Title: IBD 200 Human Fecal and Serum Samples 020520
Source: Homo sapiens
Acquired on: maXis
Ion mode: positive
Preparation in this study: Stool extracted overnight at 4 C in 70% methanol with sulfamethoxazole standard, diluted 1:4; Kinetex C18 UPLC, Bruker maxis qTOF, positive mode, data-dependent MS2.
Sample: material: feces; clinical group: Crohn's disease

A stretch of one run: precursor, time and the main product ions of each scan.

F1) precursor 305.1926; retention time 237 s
67.0515 / 9% | 95.0858 / 9% | 96.0766 / 4% | 107.0731 / 4% | 108.0807 / 31% | 120.0806 / 36% | 121.0886 / 21% | 122.0951 / 7% | 124.0755 / 40% | 131.0863 / 5% | 134.0973 / 10% | 138.0916 / 11% | 162.0918 / 8% | 166.0848 / 11% | 167.0891 / 4% | 180.1004 / 100% | 181.1044 / 9% | 182.1085 / 6% | 200.1447 / 5% | 231.1239 / 5% | 245.1639 / 14% | 290.1681 / 4%

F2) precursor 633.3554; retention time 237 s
89.0605 / 16% | 90.0615 / 19% | 116.0697 / 16% | 133.0870 / 70% | 151.0968 / 25% | 177.1105 / 30% | 180.1008 / 25% | 369.1782 / 18% | 375.2007 / 18% | 386.1346 / 17% | 387.1879 / 30% | 429.0873 / 16% | 463.2787 / 15% | 500.2602 / 16% | 630.3308 / 100% | 630.8170 / 46% | 631.1657 / 16% | 631.3316 / 64%

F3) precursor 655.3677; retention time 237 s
89.0596 / 100% | 122.0628 / 57% | 133.0836 / 75% | 177.1098 / 45% | 304.1738 / 34% | 305.1859 / 52% | 331.1675 / 53% | 370.1895 / 36% | 408.9236 / 35% | 424.1987 / 35% | 570.7141 / 32% | 652.3134 / 33% | 652.3624 / 61% | 652.8386 / 87% | 653.3506 / 71%

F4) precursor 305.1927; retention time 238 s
79.0544 / 5% | 91.0530 / 4% | 93.0712 / 6% | 95.0847 / 14% | 106.0632 / 4% | 107.0709 / 7% | 108.0795 / 41% | 110.0959 / 7% | 120.0807 / 34% | 121.0874 / 28% | 122.0929 / 8% | 124.0746 / 31% | 138.0907 / 38% | 148.0735 / 5% | 162.0907 / 8% | 166.0875 / 7% | 180.1009 / 100% | 181.1064 / 7% | 200.1389 / 4% | 217.1694 / 7% | 228.1380 / 3% | 245.1634 / 11%

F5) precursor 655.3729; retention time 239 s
89.0583 / 21% | 133.0853 / 75% | 134.0889 / 25% | 177.1113 / 41% | 272.1501 / 19% | 283.1699 / 21% | 287.1501 / 21% | 305.1561 / 30% | 309.1853 / 18% | 314.2090 / 26% | 375.1937 / 18% | 409.0989 / 20% | 581.7474 / 19% | 611.1410 / 18% | 644.8583 / 18% | 652.2654 / 20% | 652.3367 / 100% | 653.3417 / 59%

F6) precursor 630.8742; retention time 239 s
89.0585 / 36% | 111.0428 / 13% | 117.0874 / 16% | 133.0843 / 100% | 137.0560 / 13% | 155.0707 / 10% | 177.1082 / 20% | 198.0552 / 10% | 199.0969 / 17% | 250.1456 / 10% | 261.1401 / 12% | 272.1631 / 9% | 305.1508 / 11% | 371.2350 / 11% | 419.2264 / 22% | 463.2606 / 15% | 500.2754 / 16% | 628.2417 / 12%

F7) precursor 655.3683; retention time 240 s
87.0448 / 14% | 89.0595 / 74% | 111.0443 / 15% | 133.0854 / 99% | 155.0695 / 12% | 177.1059 / 14% | 180.1005 / 32% | 201.1176 / 20% | 221.1383 / 16% | 229.1203 / 12% | 243.1276 / 13% | 305.1835 / 30% | 427.1768 / 14% | 437.2371 / 19% | 481.2654 / 25% | 554.5432 / 12% | 636.3261 / 12% | 650.3721 / 12% | 652.3397 / 100% | 652.8480 / 76% | 653.3386 / 46%

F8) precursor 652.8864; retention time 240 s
87.0485 / 11% | 133.0851 / 100% | 177.1137 / 11% | 199.0973 / 14% | 283.1730 / 20% | 393.2161 / 16% | 419.2297 / 18% | 482.2451 / 14% | 525.7376 / 11% | 569.3073 / 12% | 651.2286 / 17%

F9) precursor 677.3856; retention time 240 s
89.0572 / 34% | 133.0847 / 62% | 177.1091 / 76% | 221.1418 / 34% | 305.1844 / 51% | 327.2020 / 33% | 331.1782 / 27% | 349.1734 / 24% | 375.1867 / 24% | 437.2406 / 27% | 459.2757 / 25% | 482.2661 / 36% | 551.2800 / 27% | 642.2440 / 26% | 652.2490 / 26% | 666.8790 / 26% | 671.6882 / 25% | 674.3613 / 100% | 674.8538 / 44% | 675.3480 / 40%

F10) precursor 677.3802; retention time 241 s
89.0592 / 100% | 133.0869 / 49% | 166.0869 / 52% | 177.1111 / 37% | 221.1358 / 52% | 261.1321 / 42% | 265.1635 / 24% | 283.1471 / 24% | 305.1591 / 46% | 393.2248 / 30% | 437.2299 / 46% | 477.2298 / 25% | 622.0153 / 31% | 674.2470 / 41% | 674.3544 / 75% | 674.8554 / 67% | 675.3539 / 70%

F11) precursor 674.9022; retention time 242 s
89.0586 / 100% | 111.0461 / 26% | 133.0850 / 56% | 177.1085 / 37% | 217.1053 / 27% | 252.1219 / 37% | 393.2085 / 27% | 437.2312 / 28% | 481.2703 / 38% | 615.3492 / 34% | 671.9744 / 27%

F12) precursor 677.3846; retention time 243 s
89.0593 / 58% | 133.0850 / 100% | 151.0975 / 19% | 155.0653 / 15% | 177.1104 / 78% | 217.0993 / 13% | 221.1403 / 17% | 263.1436 / 17% | 283.1861 / 21% | 305.1665 / 16% | 345.1789 / 17% | 415.2587 / 20% | 481.2636 / 17% | 619.1174 / 20% | 674.2296 / 13% | 674.3596 / 34% | 674.8583 / 52% | 675.8488 / 27%

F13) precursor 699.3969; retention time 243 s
89.0593 / 35% | 99.0424 / 25% | 133.0851 / 100% | 134.0874 / 22% | 177.1099 / 32% | 180.1028 / 25% | 263.1357 / 22% | 265.1635 / 30% | 287.1509 / 34% | 305.1709 / 29% | 375.1992 / 20% | 415.2599 / 22% | 437.2449 / 23% | 644.0103 / 58% | 683.2898 / 26% | 688.3798 / 35% | 688.8940 / 21% | 696.3151 / 25% | 696.3647 / 62% | 696.8852 / 44% | 697.3697 / 38% | 697.8812 / 20%

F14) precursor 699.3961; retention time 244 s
87.0435 / 8% | 89.0596 / 73% | 95.0490 / 11% | 117.0894 / 7% | 133.0865 / 100% | 177.1110 / 30% | 180.1018 / 11% | 195.1294 / 8% | 205.1018 / 8% | 221.1390 / 22% | 228.1307 / 7% | 250.1389 / 7% | 283.1754 / 8% | 287.1475 / 13% | 305.1828 / 17% | 419.2231 / 11% | 481.2662 / 10% | 644.0024 / 22% | 696.3658 / 37% | 696.8679 / 20% | 697.3708 / 15% | 697.8633 / 7%

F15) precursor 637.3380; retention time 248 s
343.1642 / 35% | 344.1720 / 100% | 345.1756 / 17% | 346.1809 / 3% | 468.2611 / 3% | 469.2565 / 22% | 470.2642 / 7% | 471.2567 / 3% | 512.2369 / 16% | 513.2336 / 5%

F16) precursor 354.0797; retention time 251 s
80.0492 / 11% | 108.0439 / 100% | 109.0490 / 11% | 110.0593 / 64% | 111.0624 / 3% | 121.0513 / 6% | 124.0387 / 7% | 126.0546 / 60% | 127.0585 / 3% | 135.0538 / 5% | 136.0467 / 11% | 138.0547 / 66% | 139.0592 / 7% | 140.0153 / 8% | 142.0328 / 3% | 155.0031 / 6% | 170.0260 / 82% | 171.0290 / 8% | 185.0514 / 51% | 186.0551 / 4% | 306.0687 / 12% | 321.0924 / 5%

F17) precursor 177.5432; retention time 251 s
80.0495 / 5% | 91.0544 / 3% | 92.0497 / 9% | 93.0566 / 22% | 96.0422 / 3% | 106.0287 / 3% | 108.0436 / 4% | 109.0516 / 9% | 110.0589 / 5% | 120.0438 / 12% | 121.0517 / 13% | 124.0393 / 5% | 133.0375 / 3% | 134.0475 / 8% | 136.0357 / 4% | 137.0159 / 47% | 138.0226 / 6% | 138.0539 / 18% | 139.0588 / 5% | 165.0103 / 45% | 166.0190 / 100% | 167.0196 / 7%

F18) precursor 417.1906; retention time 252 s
77.0406 / 5% | 83.0813 / 5% | 107.0485 / 100% | 118.0654 / 6% | 130.0638 / 33% | 131.0685 / 6% | 146.0593 / 12% | 147.0607 / 5% | 151.0409 / 6% | 159.0897 / 6% | 164.0870 / 5% | 188.0698 / 74% | 189.0728 / 11% | 206.0929 / 6% | 212.0929 / 6% | 218.1097 / 8% | 226.1053 / 6% | 233.1190 / 6% | 234.0912 / 22% | 240.1252 / 11% | 294.1093 / 12% | 299.1324 / 6%

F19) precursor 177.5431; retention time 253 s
78.0346 / 4% | 81.0338 / 5% | 92.0495 / 5% | 93.0559 / 15% | 96.0428 / 5% | 108.0444 / 6% | 109.0515 / 4% | 120.0426 / 19% | 121.0528 / 18% | 122.0288 / 4% | 124.0387 / 5% | 134.0469 / 7% | 136.0381 / 4% | 137.0163 / 46% | 138.0246 / 12% | 138.0537 / 15% | 165.0126 / 44% | 166.0187 / 100% | 167.0226 / 6%

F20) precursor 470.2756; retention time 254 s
83.0846 / 6% | 109.0782 / 3% | 110.0684 / 3% | 124.0749 / 4% | 126.0906 / 10% | 133.0998 / 2% | 152.0716 / 3% | 166.0858 / 10% | 178.0898 / 5% | 180.0998 / 6% | 181.1029 / 2% | 194.0798 / 3% | 238.1144 / 3% | 271.1402 / 5% | 272.1511 / 2% | 285.1618 / 11% | 303.1711 / 4% | 344.1696 / 8% | 345.1798 / 100% | 346.1842 / 28% | 347.1858 / 3% | 450.1312 / 4%

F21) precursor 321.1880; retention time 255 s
79.0542 / 6% | 83.0844 / 25% | 84.0865 / 4% | 96.0801 / 4% | 106.0630 / 4% | 108.0801 / 100% | 109.0857 / 5% | 124.0736 / 5% | 126.0904 / 14% | 134.0941 / 7% | 136.0753 / 69% | 137.0784 / 9% | 148.0744 / 6% | 149.0800 / 4% | 150.0906 / 79% | 151.0948 / 10% | 168.1018 / 29% | 169.1040 / 4% | 178.0838 / 8% | 194.0817 / 6% | 196.0951 / 6% | 233.1642 / 7%

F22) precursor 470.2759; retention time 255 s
83.0850 / 6% | 124.0767 / 3% | 126.0917 / 7% | 136.0767 / 2% | 160.0760 / 2% | 166.0853 / 3% | 167.0903 / 3% | 180.1014 / 13% | 194.0905 / 2% | 271.1422 / 5% | 285.1576 / 12% | 303.1690 / 2% | 327.1689 / 3% | 344.1720 / 14% | 345.1804 / 100% | 346.1837 / 27%

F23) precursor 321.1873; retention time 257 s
83.0854 / 18% | 93.0572 / 7% | 108.0804 / 100% | 109.0836 / 5% | 126.0897 / 13% | 136.0753 / 58% | 137.0770 / 6% | 148.0723 / 8% | 150.0902 / 59% | 168.1014 / 21% | 178.0862 / 8% | 196.0992 / 6% | 307.0804 / 6%

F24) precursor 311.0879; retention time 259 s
65.0392 / 5% | 80.0495 / 2% | 92.0492 / 62% | 93.0532 / 3% | 108.0437 / 71% | 109.0475 / 3% | 124.0496 / 4% | 125.0568 / 4% | 126.0647 / 3% | 127.0490 / 6% | 141.0521 / 11% | 154.0600 / 16% | 155.0699 / 4% | 156.0103 / 24% | 156.0759 / 100% | 157.0150 / 2% | 157.0780 / 8% | 172.0500 / 2% | 173.0567 / 12% | 218.0221 / 7% | 230.0782 / 4% | 245.1054 / 5%

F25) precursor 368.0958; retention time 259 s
65.0391 / 5% | 92.0497 / 100% | 93.0532 / 8% | 97.0679 / 5% | 105.0696 / 5% | 110.0595 / 4% | 122.0601 / 21% | 136.0387 / 4% | 137.0445 / 4% | 138.0547 / 23% | 152.0696 / 51% | 153.0720 / 5% | 154.0299 / 6% | 180.1034 / 5% | 184.0412 / 81% | 185.0502 / 27% | 197.0478 / 4% | 320.0907 / 6% | 335.1016 / 6%

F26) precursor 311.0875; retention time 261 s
65.0385 / 9% | 80.0480 / 5% | 92.0491 / 62% | 93.0540 / 4% | 108.0439 / 86% | 109.0473 / 11% | 110.0353 / 3% | 110.0593 / 4% | 126.0653 / 4% | 127.0506 / 4% | 140.0438 / 3% | 141.0521 / 10% | 154.0600 / 17% | 155.0659 / 5% | 156.0109 / 21% | 156.0762 / 100% | 157.0116 / 3% | 157.0786 / 5% | 173.0556 / 11% | 218.0218 / 4% | 230.0802 / 7% | 245.1022 / 7%

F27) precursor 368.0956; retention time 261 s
92.0487 / 100% | 97.0624 / 6% | 122.0591 / 36% | 135.0511 / 4% | 136.0368 / 5% | 137.0478 / 10% | 138.0542 / 16% | 152.0696 / 49% | 155.0361 / 5% | 180.0991 / 4% | 184.0426 / 53% | 185.0503 / 13% | 273.0706 / 5% | 320.0813 / 5%

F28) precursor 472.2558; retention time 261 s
139.0053 / 4% | 162.0914 / 4% | 168.0672 / 10% | 180.1014 / 100% | 181.1066 / 15% | 303.1698 / 15% | 304.1738 / 7% | 327.1343 / 4% | 347.1591 / 13%

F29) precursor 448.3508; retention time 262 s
100.0750 / 5% | 128.0693 / 12% | 147.1159 / 3% | 161.1321 / 8% | 162.1357 / 2% | 255.2102 / 6% | 273.2193 / 4% | 412.3210 / 3% | 428.3176 / 11% | 430.3311 / 100% | 431.3349 / 36% | 432.3357 / 7%

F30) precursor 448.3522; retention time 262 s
100.0753 / 7% | 128.0692 / 21% | 140.1074 / 2% | 156.0990 / 2% | 161.1322 / 6% | 180.1042 / 3% | 255.2109 / 4% | 273.2186 / 6% | 412.3269 / 3% | 428.3122 / 8% | 429.3185 / 4% | 430.3319 / 100% | 431.3345 / 36% | 432.3399 / 3%

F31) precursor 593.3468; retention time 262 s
180.0965 / 5% | 343.1656 / 52% | 344.1725 / 100% | 345.1763 / 29% | 346.1826 / 3% | 466.2360 / 3% | 467.2567 / 2% | 468.2050 / 3% | 468.2479 / 32% | 469.2574 / 26% | 470.2643 / 10% | 591.3217 / 3%

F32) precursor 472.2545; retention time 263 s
110.0699 / 2% | 124.0745 / 4% | 136.0390 / 3% | 166.0869 / 3% | 168.0653 / 8% | 168.1018 / 4% | 180.1013 / 100% | 181.1059 / 17% | 253.0372 / 2% | 303.1698 / 14% | 304.1677 / 2% | 347.1635 / 8% | 348.1707 / 3%

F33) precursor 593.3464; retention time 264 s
180.1030 / 3% | 325.1540 / 2% | 343.1643 / 61% | 344.1717 / 100% | 345.1767 / 25% | 346.1768 / 5% | 468.2520 / 22% | 469.2559 / 20% | 470.2625 / 23% | 471.2625 / 5% | 591.3227 / 4%

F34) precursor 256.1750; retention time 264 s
141.0697 / 3% | 152.0618 / 49% | 153.0648 / 7% | 165.0688 / 53% | 166.0761 / 26% | 167.0847 / 100% | 168.0887 / 15%

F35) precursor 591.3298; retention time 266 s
166.0848 / 4% | 343.1660 / 7% | 344.1723 / 13% | 345.1800 / 44% | 346.1847 / 5% | 468.2470 / 2% | 469.2586 / 2% | 470.2645 / 100% | 471.2674 / 13%

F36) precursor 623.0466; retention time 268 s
331.9534 / 6% | 351.9622 / 7% | 353.9537 / 5% | 393.9715 / 19% | 413.9760 / 11% | 415.9731 / 12% | 455.9851 / 17% | 457.9839 / 5% | 475.9950 / 17% | 477.9899 / 31% | 478.9919 / 4% | 540.0060 / 100% | 541.0078 / 11% | 558.0162 / 27%

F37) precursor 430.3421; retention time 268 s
123.0790 / 18% | 128.0712 / 100% | 150.9008 / 14% | 161.1312 / 35% | 173.0919 / 14% | 180.1003 / 25% | 255.2102 / 42% | 273.2230 / 22% | 283.2444 / 13%

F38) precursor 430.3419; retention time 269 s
86.0980 / 12% | 95.0854 / 24% | 122.0977 / 11% | 123.0419 / 16% | 128.0703 / 100% | 129.0766 / 13% | 140.1107 / 11% | 156.1021 / 19% | 161.1313 / 25% | 168.1071 / 11% | 173.0897 / 9% | 180.1053 / 17% | 197.0507 / 11% | 255.2102 / 27% | 273.2221 / 23% | 372.2924 / 10% | 412.3291 / 14% | 414.1577 / 9%

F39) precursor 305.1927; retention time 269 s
56.9664 / 6% | 106.0645 / 7% | 120.0799 / 11% | 121.0871 / 19% | 138.0924 / 6% | 153.0225 / 9% | 155.0356 / 8% | 162.0887 / 7% | 180.1006 / 100% | 181.1045 / 7% | 200.1997 / 7% | 212.9438 / 5%

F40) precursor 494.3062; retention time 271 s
154.9284 / 3% | 180.0981 / 2% | 261.1626 / 2% | 321.1183 / 3% | 396.3260 / 52% | 397.3260 / 14% | 398.3419 / 4% | 414.3356 / 100% | 415.3395 / 22% | 416.3439 / 5% | 449.2258 / 2%

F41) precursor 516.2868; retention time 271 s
126.0884 / 15% | 166.0900 / 12% | 180.1034 / 19% | 327.1115 / 15% | 331.1038 / 13% | 333.0971 / 18% | 396.3257 / 100% | 397.3287 / 47% | 513.1651 / 18% | 514.2846 / 13%

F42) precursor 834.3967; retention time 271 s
180.1022 / 100% | 181.1054 / 11% | 305.1843 / 23% | 306.1851 / 5% | 464.1472 / 5% | 485.1579 / 4% | 530.1948 / 25% | 580.2234 / 4% | 731.0507 / 4% | 790.4557 / 4%

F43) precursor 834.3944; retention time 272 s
180.1014 / 100% | 181.1016 / 5% | 182.1118 / 2% | 305.1846 / 24% | 306.1957 / 4% | 351.1767 / 2% | 452.8044 / 2% | 461.2877 / 2% | 530.1955 / 25% | 531.1990 / 6% | 532.1894 / 2% | 834.3831 / 4%

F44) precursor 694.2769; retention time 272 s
86.0957 / 5% | 180.1037 / 8% | 213.0821 / 5% | 362.1553 / 11% | 422.2138 / 9% | 423.2147 / 5% | 440.2247 / 69% | 441.2268 / 30% | 449.1819 / 4% | 466.2014 / 100% | 467.2029 / 23% | 694.2701 / 7%

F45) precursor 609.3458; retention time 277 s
180.1013 / 100% | 181.1036 / 13% | 182.0790 / 7% | 267.1273 / 3% | 301.1504 / 3% | 303.1702 / 54% | 304.1742 / 9% | 315.1317 / 5% | 317.1503 / 12% | 409.1511 / 4% | 443.0418 / 3% | 466.1995 / 3% | 482.2261 / 6% | 484.2454 / 5% | 607.1727 / 3%

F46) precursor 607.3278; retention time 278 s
89.0600 / 3% | 124.0755 / 6% | 164.0742 / 4% | 180.1015 / 100% | 181.1033 / 10% | 287.1424 / 3% | 303.1688 / 60% | 304.1732 / 11% | 317.1457 / 3% | 330.0872 / 2% | 482.2261 / 5%

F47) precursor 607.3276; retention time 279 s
124.0736 / 7% | 136.0753 / 4% | 156.0769 / 4% | 164.0710 / 5% | 179.0944 / 4% | 180.1011 / 100% | 181.1033 / 20% | 182.0819 / 8% | 285.1230 / 5% | 295.1205 / 4% | 303.1705 / 68% | 304.1740 / 6% | 307.2031 / 4% | 317.1496 / 6% | 330.1028 / 4% | 351.1512 / 4% | 390.2050 / 3% | 439.2468 / 4% | 482.2274 / 5% | 548.2343 / 4%

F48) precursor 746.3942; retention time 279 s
180.0990 / 27% | 275.1750 / 100% | 276.1761 / 45% | 305.1852 / 26% | 329.1831 / 26% | 346.1498 / 32% | 441.2219 / 26% | 447.2704 / 27% | 454.1622 / 27% | 454.2017 / 78% | 455.2063 / 27% | 468.2447 / 35% | 593.3411 / 66% | 728.3742 / 43% | 729.4167 / 24% | 744.3627 / 35%

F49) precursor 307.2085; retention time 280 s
83.0852 / 11% | 105.0697 / 4% | 107.0730 / 3% | 108.0805 / 6% | 109.0886 / 5% | 110.0958 / 4% | 119.0845 / 3% | 121.0886 / 4% | 122.0958 / 100% | 123.1019 / 7% | 126.0910 / 6% | 136.1112 / 8% | 164.1062 / 11% | 180.1014 / 6% | 182.1171 / 32% | 183.1220 / 3%

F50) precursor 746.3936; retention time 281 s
180.1031 / 27% | 182.1163 / 25% | 275.1740 / 78% | 303.1678 / 30% | 305.1811 / 19% | 447.2305 / 28% | 454.1987 / 76% | 455.2109 / 38% | 593.3323 / 37% | 594.3422 / 20% | 620.2827 / 26% | 727.3618 / 19% | 728.3660 / 50% | 744.3577 / 100%

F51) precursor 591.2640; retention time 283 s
89.0585 / 3% | 102.0689 / 4% | 177.1098 / 4% | 180.1002 / 5% | 266.0991 / 20% | 267.1002 / 5% | 292.1211 / 8% | 308.1436 / 15% | 309.1457 / 5% | 378.1473 / 3% | 396.1584 / 9% | 414.1696 / 5% | 438.2108 / 9% | 439.2101 / 8% | 456.2184 / 100% | 457.2213 / 27% | 458.2241 / 5% | 482.1909 / 7% | 483.1976 / 5% | 485.2506 / 4% | 532.2714 / 4% | 588.2773 / 5%

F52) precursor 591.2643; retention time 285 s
265.0889 / 3% | 266.0985 / 16% | 267.1025 / 6% | 292.1146 / 8% | 308.1438 / 20% | 309.1443 / 6% | 310.1537 / 3% | 377.1483 / 3% | 378.1507 / 5% | 379.1559 / 3% | 395.1548 / 2% | 396.1622 / 15% | 414.1661 / 5% | 420.1991 / 3% | 438.2083 / 12% | 439.2074 / 4% | 456.2188 / 100% | 457.2220 / 33% | 458.2254 / 7% | 464.1890 / 3% | 482.1975 / 11% | 483.1985 / 3%

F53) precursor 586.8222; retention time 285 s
102.0649 / 5% | 133.0855 / 6% | 144.0761 / 6% | 177.1104 / 9% | 180.0993 / 8% | 201.1244 / 30% | 211.0882 / 6% | 277.1570 / 5% | 295.1353 / 5% | 303.1689 / 6% | 389.3090 / 5% | 456.2226 / 100% | 457.2200 / 6% | 465.2111 / 6% | 482.1960 / 10% | 491.2766 / 5% | 585.3170 / 7%

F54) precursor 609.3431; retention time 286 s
89.0593 / 2% | 124.0752 / 10% | 164.0687 / 5% | 180.1009 / 100% | 181.1044 / 13% | 182.0790 / 9% | 287.1419 / 4% | 303.1685 / 36% | 304.1744 / 6% | 305.1774 / 3% | 361.1775 / 2% | 484.2418 / 10% | 485.2506 / 4%

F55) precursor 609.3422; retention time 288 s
124.0758 / 5% | 129.1007 / 2% | 136.0779 / 2% | 164.0735 / 3% | 166.0890 / 2% | 180.1011 / 100% | 181.1050 / 11% | 201.1243 / 6% | 217.0824 / 3% | 303.1704 / 27% | 304.1728 / 5% | 305.1835 / 7% | 482.2230 / 2% | 484.2444 / 2% | 485.2600 / 3%

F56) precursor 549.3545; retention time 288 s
80.0520 / 3% | 89.0596 / 9% | 126.0870 / 3% | 133.0877 / 7% | 187.1266 / 3% | 257.1649 / 3% | 299.1733 / 75% | 300.1826 / 100% | 301.1866 / 22% | 302.1906 / 4% | 388.1746 / 4% | 410.2327 / 3% | 424.2597 / 13% | 425.2670 / 17% | 426.2740 / 4% | 547.2745 / 5% | 547.3284 / 3%

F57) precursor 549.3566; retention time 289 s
299.1761 / 49% | 300.1824 / 100% | 301.1871 / 29% | 424.2567 / 13% | 425.2664 / 14% | 426.2693 / 3% | 454.2976 / 3%

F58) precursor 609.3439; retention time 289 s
80.0579 / 2% | 89.0564 / 4% | 126.0912 / 6% | 133.0887 / 3% | 136.0759 / 4% | 146.0929 / 4% | 164.0677 / 3% | 180.1017 / 100% | 180.7905 / 3% | 181.1049 / 10% | 182.0786 / 6% | 287.1476 / 2% | 303.1736 / 14% | 304.1729 / 10% | 315.1705 / 3% | 343.1673 / 3% | 373.2272 / 3% | 464.2081 / 3% | 466.1934 / 4% | 486.2787 / 3%

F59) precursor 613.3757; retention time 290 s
73.0270 / 7% | 87.0432 / 4% | 89.0580 / 11% | 126.0912 / 7% | 133.0842 / 8% | 136.0746 / 3% | 180.1017 / 100% | 181.1059 / 22% | 182.0759 / 4% | 182.1089 / 3% | 201.1204 / 5% | 221.1146 / 3% | 287.1454 / 3% | 294.0347 / 3% | 303.1730 / 13% | 304.1697 / 4% | 318.1495 / 3% | 319.1610 / 3% | 410.1325 / 3% | 469.2487 / 3%

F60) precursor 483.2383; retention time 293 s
79.0546 / 4% | 123.0426 / 4% | 238.1022 / 10% | 249.0943 / 7% | 250.1022 / 100% | 251.1064 / 19% | 252.1167 / 5% | 264.0826 / 5% | 276.0853 / 11% | 276.1182 / 31% | 277.1227 / 7% | 290.1350 / 4% | 292.1500 / 21% | 293.1518 / 7% | 302.0957 / 5% | 306.1295 / 6% | 318.1681 / 5% | 344.1417 / 5% | 362.1560 / 13% | 380.1663 / 8% | 440.2227 / 5% | 466.2020 / 5%
